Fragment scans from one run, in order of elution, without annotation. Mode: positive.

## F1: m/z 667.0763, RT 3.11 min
(102.0555,7.3),(110.0705,23.6),(129.1018,41.0),(130.0503,6.7),(138.0537,6.2),(148.0608,13.2),(173.1273,15.4),(201.1211,18.6),(226.1576,6.9),(229.1168,9.5),(240.1238,6.7),(242.1845,7.4),(367.8692,8.6),(368.1265,5.9),(445.2197,7.6),(482.2133,5.9),(526.2864,6.6),(540.0071,13.7),(564.8034,7.1),(614.3295,9.0),(622.0283,100.0),(623.0300,13.1)

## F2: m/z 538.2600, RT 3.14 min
(110.0702,100.0),(111.0731,29.2),(120.0791,36.5),(129.1029,48.2),(130.0455,28.2),(136.0773,26.5),(144.0673,30.2),(169.0994,33.0),(170.0910,27.2),(171.0712,30.5),(175.1142,35.5),(181.0585,79.0),(181.0982,26.8),(189.0881,29.5),(199.0665,27.5),(209.0574,26.8),(214.0809,27.8),(227.0656,50.0),(231.1228,70.8),(240.1378,25.8),(275.1224,38.0),(325.1184,40.0)

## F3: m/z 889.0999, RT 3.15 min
(129.1017,100.0),(130.1040,16.4),(195.1158,12.9),(213.1493,13.8),(242.1855,23.3),(275.1248,12.4),(313.1267,12.1),(368.1185,12.5),(389.6904,11.7),(419.6803,13.8),(454.2021,12.9),(543.7932,13.3),(550.8217,14.5),(557.7949,11.7),(564.7980,17.4),(614.8342,20.3),(617.6617,13.2),(622.0263,11.9),(628.2573,19.6),(726.9741,11.6),(833.3077,12.1),(846.0837,11.7)

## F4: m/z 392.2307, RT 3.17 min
(120.0792,24.9),(124.1144,17.7),(129.1008,41.8),(134.0933,23.3),(136.0619,100.0),(141.1023,23.3),(144.0915,19.2),(155.0809,24.1),(172.0917,18.2),(173.0922,15.9),(173.1246,15.9),(198.0707,24.3),(210.0985,20.8),(226.1514,36.3),(241.1276,18.6),(243.0894,33.1),(251.1475,22.2),(277.1248,30.0),(289.0304,19.0),(311.1616,23.1),(341.1227,27.5),(342.1336,18.4)

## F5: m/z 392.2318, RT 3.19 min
(110.0697,19.4),(115.0846,14.9),(120.0815,22.0),(129.1024,41.4),(130.0876,12.2),(130.1064,17.8),(136.0617,100.0),(137.0650,15.3),(147.1134,25.8),(153.1019,13.6),(175.1188,12.1),(181.0573,13.7),(181.1020,14.0),(199.0720,15.6),(215.1369,13.2),(226.1540,13.8),(232.0831,13.0),(243.0828,21.3),(243.1240,12.0),(329.1749,13.5),(341.1212,13.8),(368.2011,11.6)

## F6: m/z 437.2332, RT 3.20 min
(102.0572,9.4),(110.0691,10.9),(113.9731,10.2),(115.0878,5.8),(129.1013,13.4),(129.1231,6.8),(130.0591,8.7),(136.0603,5.7),(136.0778,8.6),(170.0962,5.9),(185.0909,5.7),(226.1538,6.2),(233.1249,6.1),(234.1093,5.9),(237.1637,6.1),(243.0870,11.0),(273.1342,6.8),(380.2327,6.7),(386.1395,5.7),(421.0893,6.8),(423.1653,11.0),(437.2345,100.0)

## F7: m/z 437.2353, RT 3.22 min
(69.0203,6.7),(102.0538,7.7),(110.0723,6.8),(115.0826,6.3),(120.0772,10.0),(121.0859,7.8),(129.1011,13.0),(136.0700,7.6),(140.0777,7.7),(141.1037,7.4),(141.9604,7.9),(157.0648,5.6),(161.0930,8.2),(173.1299,5.8),(175.1184,6.8),(197.0971,5.7),(200.1492,5.8),(238.1530,8.6),(255.1369,6.1),(315.1601,5.9),(343.1292,9.8),(437.2340,100.0)

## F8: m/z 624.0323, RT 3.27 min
(477.9880,5.0),(540.0051,11.6),(558.0150,4.6),(622.0288,100.0)

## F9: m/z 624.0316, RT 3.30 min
(477.9882,5.2),(540.0042,12.4),(558.0153,4.3),(622.0286,100.0)

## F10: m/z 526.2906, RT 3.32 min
(110.0712,37.9),(129.1013,100.0),(130.1047,32.6),(147.1147,59.8),(175.0717,36.8),(181.0905,30.3),(183.1452,31.3),(187.1093,34.2),(189.0893,47.3),(203.0666,47.5),(217.0811,56.2),(218.1483,27.4),(240.1387,28.5),(244.1650,89.6),(245.1820,29.8),(258.1564,42.3),(286.1028,27.4),(290.0943,30.3),(304.1136,33.4),(331.1252,27.9),(357.2495,52.0),(457.2224,29.0)

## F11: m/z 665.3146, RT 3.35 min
(110.0707,7.0),(119.0478,5.6),(129.0635,5.9),(129.1017,33.0),(136.0743,22.1),(137.0791,5.4),(197.1684,6.4),(213.0883,6.0),(216.1342,9.4),(231.1244,6.3),(253.0941,8.5),(313.1907,8.6),(350.6780,7.3),(431.7338,5.4),(432.2339,7.0),(468.2162,5.4),(477.9928,5.9),(533.2291,11.0),(565.2648,6.9),(603.7849,6.9),(622.0276,100.0),(623.0302,14.2)

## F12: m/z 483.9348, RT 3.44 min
(110.0707,82.3),(120.0796,35.4),(129.1012,93.0),(156.0759,73.8),(158.0904,41.7),(166.0628,23.5),(171.1486,97.2),(183.1102,29.0),(183.1478,21.1),(209.1044,52.5),(228.1322,52.9),(238.1002,25.6),(241.1284,29.4),(254.1476,25.2),(255.1431,21.9),(257.1234,50.3),(266.1660,21.7),(267.1620,28.0),(319.1340,37.0),(337.1955,22.3),(481.2605,100.0),(482.2602,54.1)

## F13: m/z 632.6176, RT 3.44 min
(129.1021,100.0),(130.0856,16.1),(130.1042,9.0),(136.0755,10.1),(147.1127,22.5),(171.1488,58.0),(189.0851,19.1),(199.1441,33.7),(217.0798,11.0),(226.1528,19.6),(228.1682,11.9),(244.1653,93.8),(245.1666,15.4),(246.1762,8.3),(257.1969,13.7),(290.0966,14.9),(302.1312,8.0),(304.1139,10.2),(357.2469,11.4),(389.1672,8.5),(488.1589,8.8),(506.1679,8.4)

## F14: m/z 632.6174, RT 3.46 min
(129.1019,100.0),(130.0849,11.6),(130.1074,10.6),(147.1117,22.7),(171.0735,9.7),(171.1495,76.8),(172.1508,9.6),(189.0859,12.6),(199.0682,9.9),(199.1445,34.7),(214.1248,8.5),(226.1555,19.3),(228.1675,24.3),(244.1651,79.3),(245.1687,14.3),(257.1959,10.9),(272.0857,15.0),(290.0962,10.8),(304.1119,8.6),(357.2483,15.8),(374.1392,9.1),(465.2666,8.3)

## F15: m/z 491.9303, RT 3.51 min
(102.0546,16.6),(129.1014,87.0),(147.0761,14.4),(147.1104,26.6),(153.1016,26.8),(157.0607,13.2),(187.1074,14.9),(189.0862,13.9),(199.0714,12.1),(226.1540,15.1),(244.1649,100.0),(245.1675,13.4),(281.1961,12.5),(283.1393,15.2),(290.0984,22.1),(301.1480,12.2),(302.1352,15.2),(361.1694,14.9),(370.1719,15.3),(396.2224,13.6),(414.2323,30.6),(415.2360,15.8)

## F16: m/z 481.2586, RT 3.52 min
(110.0705,8.6),(120.0823,12.8),(129.1025,11.9),(147.1134,9.2),(155.0831,7.4),(158.0896,7.3),(185.0915,7.6),(186.0827,6.2),(213.0941,7.1),(224.0715,6.3),(254.1534,7.7),(264.1530,6.2),(270.1571,8.3),(293.2326,6.1),(307.1317,7.7),(308.9948,6.8),(315.2105,6.5),(335.1744,7.1),(360.9779,7.8),(398.2282,6.4),(426.2827,8.8),(481.2602,100.0)

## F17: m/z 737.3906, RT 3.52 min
(106.0526,12.0),(129.1018,40.5),(130.0852,15.1),(197.1688,15.2),(226.1535,14.8),(244.1653,100.0),(283.1386,23.3),(285.0187,12.2),(290.0979,14.2),(301.1495,29.8),(357.2477,19.2),(396.2247,41.2),(400.2126,14.7),(401.1292,13.4),(414.2352,55.9),(415.2348,18.1),(506.1745,14.2),(513.3035,33.5),(587.2330,12.7),(605.2401,12.2),(622.0389,11.5),(737.3923,35.4)

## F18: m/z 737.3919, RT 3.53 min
(110.0691,17.1),(129.1020,85.3),(147.1121,37.6),(183.1492,13.4),(186.1237,24.8),(197.1652,13.9),(212.1015,15.3),(226.1513,15.3),(244.1643,100.0),(245.1689,33.2),(283.1378,34.6),(284.1248,12.9),(301.1501,34.0),(357.2485,17.9),(396.2236,30.7),(414.2331,84.6),(415.2267,17.1),(456.3192,20.3),(513.3037,47.5),(651.3621,15.8),(718.3199,12.1),(737.3878,49.3)

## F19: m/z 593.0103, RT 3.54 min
(110.0714,4.8),(129.1012,7.4),(307.0014,100.0),(308.0037,16.4),(308.9987,43.7),(310.0029,7.0)

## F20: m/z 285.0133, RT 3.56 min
(92.0472,14.9),(108.0419,100.0),(109.0447,6.1),(130.0126,12.9),(156.0070,87.1),(157.0088,5.3)

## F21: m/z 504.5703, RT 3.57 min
(102.0521,19.3),(104.0497,15.6),(110.0691,15.3),(114.0507,9.9),(129.0988,100.0),(130.0818,13.6),(136.0718,19.3),(147.1068,14.1),(171.0711,31.6),(181.0549,11.1),(199.0666,16.5),(212.1314,10.8),(217.0758,15.4),(219.0735,18.9),(227.0616,8.9),(230.1413,23.2),(233.0863,9.6),(244.1557,9.9),(245.0706,19.2),(250.1115,11.4),(310.1696,15.4),(341.1693,10.7)

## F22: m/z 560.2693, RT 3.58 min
(101.0680,29.7),(104.0487,23.5),(120.0742,26.1),(129.0627,27.2),(129.0995,93.3),(136.0721,100.0),(141.0967,23.1),(155.0789,20.6),(159.0854,25.8),(161.0692,31.1),(171.0714,24.0),(173.1252,24.7),(186.0789,27.8),(189.0629,34.0),(208.1021,21.9),(209.0837,31.3),(217.0735,32.9),(217.1314,22.6),(240.1236,30.4),(302.0848,23.1),(326.1694,21.7),(429.2007,23.7)

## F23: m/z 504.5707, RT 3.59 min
(102.0523,22.5),(120.0758,19.1),(129.0989,100.0),(130.0820,15.6),(136.0723,22.3),(147.1081,24.9),(155.0786,21.7),(155.1121,11.4),(171.0704,35.0),(175.1130,11.7),(199.0670,25.6),(213.0813,13.4),(217.0752,14.1),(219.0739,28.0),(226.1106,14.8),(226.1482,11.0),(230.1438,19.6),(245.0701,21.6),(247.0703,12.1),(292.1587,12.5),(310.1691,18.5),(424.2050,14.9)

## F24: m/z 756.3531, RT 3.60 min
(102.0532,21.6),(108.0406,21.6),(120.0798,18.0),(129.0997,100.0),(130.1016,28.7),(136.0717,17.5),(156.0070,25.1),(187.1418,18.9),(199.1029,30.4),(213.0792,38.4),(217.1302,24.4),(226.1138,24.4),(240.1264,23.9),(241.1087,17.9),(241.1277,17.7),(244.1265,33.1),(344.1173,18.3),(424.2012,19.4),(472.2156,18.5),(552.3053,19.9),(586.2303,19.3),(716.2690,18.0)

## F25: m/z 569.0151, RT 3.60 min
(108.0410,11.4),(156.0071,100.0),(157.0101,7.4),(285.0131,83.1),(286.0141,8.0),(287.0099,23.2),(288.0119,4.1)

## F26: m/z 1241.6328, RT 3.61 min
(129.1021,100.0),(130.1031,6.5),(183.1559,7.9),(198.1229,5.1),(226.1180,39.1),(244.1289,29.0),(313.1467,5.3),(344.1379,5.7),(355.1591,12.6),(373.1693,17.5),(415.1584,6.6),(491.2072,5.3),(515.2576,5.1),(543.2613,6.0),(544.2070,6.4),(585.2496,9.8),(619.3017,8.4),(991.0438,5.8),(1211.3853,5.9),(1215.5331,5.4),(1237.6376,6.1),(1241.6313,85.1)

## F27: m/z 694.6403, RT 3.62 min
(129.1015,100.0),(130.1031,25.6),(148.0593,21.5),(173.1258,20.2),(187.1447,20.4),(201.0850,25.7),(202.1199,17.2),(211.1459,18.5),(215.1409,18.3),(222.1273,21.7),(226.1206,32.6),(240.1293,22.0),(258.1466,15.7),(272.0834,18.5),(280.1237,18.2),(344.1758,20.2),(351.2027,20.6),(409.2184,18.9),(479.2284,17.0),(622.0306,18.9),(625.2971,16.5),(656.3694,17.2)

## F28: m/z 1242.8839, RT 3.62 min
(129.1021,100.0),(212.1015,13.6),(226.1193,38.6),(227.0975,12.7),(240.1313,23.2),(244.1291,50.0),(258.1478,18.2),(313.1883,13.7),(337.1497,33.0),(355.1583,28.5),(470.2208,14.1),(491.2132,14.8),(585.2503,31.4),(586.2424,13.2),(619.3022,12.6),(748.3413,12.9),(935.9637,14.1),(1183.0963,12.1),(1241.1366,46.9),(1241.3744,76.6),(1242.8717,21.9),(1242.8918,23.0)

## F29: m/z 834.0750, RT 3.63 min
(129.1022,100.0),(130.0483,8.7),(130.1050,9.7),(139.0890,6.5),(171.1051,9.8),(183.1484,9.2),(185.0909,7.2),(201.0918,7.0),(209.0908,7.4),(213.0861,24.5),(216.1336,10.3),(217.0791,9.4),(226.1178,29.3),(240.1347,16.0),(244.1284,24.7),(323.1690,7.1),(355.1650,11.5),(373.1729,7.1),(415.1627,14.2),(473.2018,6.6),(544.2117,10.6),(585.2430,10.7)

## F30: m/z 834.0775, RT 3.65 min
(116.0729,15.8),(129.1012,100.0),(130.1051,19.5),(144.0665,14.8),(157.0958,11.9),(172.1035,13.9),(185.0916,12.5),(186.0932,10.8),(195.0732,11.7),(198.1272,11.7),(199.1064,12.6),(213.0805,18.4),(215.1353,12.0),(226.1176,30.9),(230.1107,14.1),(240.1350,16.9),(244.1283,32.7),(344.1263,12.0),(351.1582,12.0),(355.1547,14.8),(357.1700,11.7),(544.2030,20.9)

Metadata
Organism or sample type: Homo sapiens
Mass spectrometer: maXis
Sample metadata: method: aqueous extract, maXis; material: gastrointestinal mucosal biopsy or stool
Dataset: Human dataset
